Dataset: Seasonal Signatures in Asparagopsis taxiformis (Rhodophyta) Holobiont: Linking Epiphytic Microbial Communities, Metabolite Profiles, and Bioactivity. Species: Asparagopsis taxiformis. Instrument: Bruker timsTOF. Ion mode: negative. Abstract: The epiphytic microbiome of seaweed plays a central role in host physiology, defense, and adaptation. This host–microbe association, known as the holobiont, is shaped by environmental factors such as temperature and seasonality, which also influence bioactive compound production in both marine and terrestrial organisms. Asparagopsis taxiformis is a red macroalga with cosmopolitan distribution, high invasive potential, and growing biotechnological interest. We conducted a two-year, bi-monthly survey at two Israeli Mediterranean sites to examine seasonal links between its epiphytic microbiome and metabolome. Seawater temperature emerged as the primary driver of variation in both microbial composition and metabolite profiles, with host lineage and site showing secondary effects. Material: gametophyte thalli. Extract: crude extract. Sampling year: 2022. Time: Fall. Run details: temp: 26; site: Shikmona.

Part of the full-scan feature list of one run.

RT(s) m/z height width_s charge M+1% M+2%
483 861.0545 2.5e3 13 - - -
483 921.0743 2.0e3 11 - - -
483 897.0310 2.0e3 13 - - -
483 863.0522 1.7e3 12 - - -
483 383.1755 1.4e3 10 - - -
484 419.1517 2.0e3 21 - - -
484 899.0273 1.9e3 9 - - -
484 367.1634 1.6e3 22 - - -
484 923.0735 1.5e3 6 - - -
488 553.2979 2.6e3 9 - - -
488 619.2696 2.4e3 14 - - -
488 742.2356 1.8e3 8 - - -
488 575.2798 1.6e3 5 - - -
495 735.2830 2.8e3 8 - - -
495 315.2098 2.1e3 9 - - -
495 770.8859 1.6e3 7 - - -
496 740.9698 2.0e3 10 - - -
497 577.3603 3.2e3 10 - - -
497 345.2833 1.6e3 32 - - -
498 738.9733 2.1e3 10 - - -
500 489.2683 1.6e3 64 - - -
502 443.1419 2.0e3 51 - - -
502 469.2369 2.0e3 56 - - -
506 303.2339 2.3e3 6 - - -
506 782.8872 1.8e3 6 - - -
507 229.1601 2.7e3 5 - - -
507 511.3279 2.4e3 20 - - -
507 547.3174 1.8e3 7 - - -
508 361.2326 2.1e3 5 - - -
510 523.2724 1.9e3 9 - - -
510 526.3470 1.7e3 27 - - -
511 689.4482 3.0e3 5 - - -
511 892.8317 2.7e3 17 - - -
511 626.9626 2.2e3 11 - - -
512 660.9411 2.8e3 14 - - -
512 662.9385 2.7e3 14 - - -
512 754.9086 1.8e3 17 - - -
512 724.8889 1.5e3 5 - - -
514 184.8637 3.2e3 71 - - -
514 343.2678 2.8e3 57 - - -
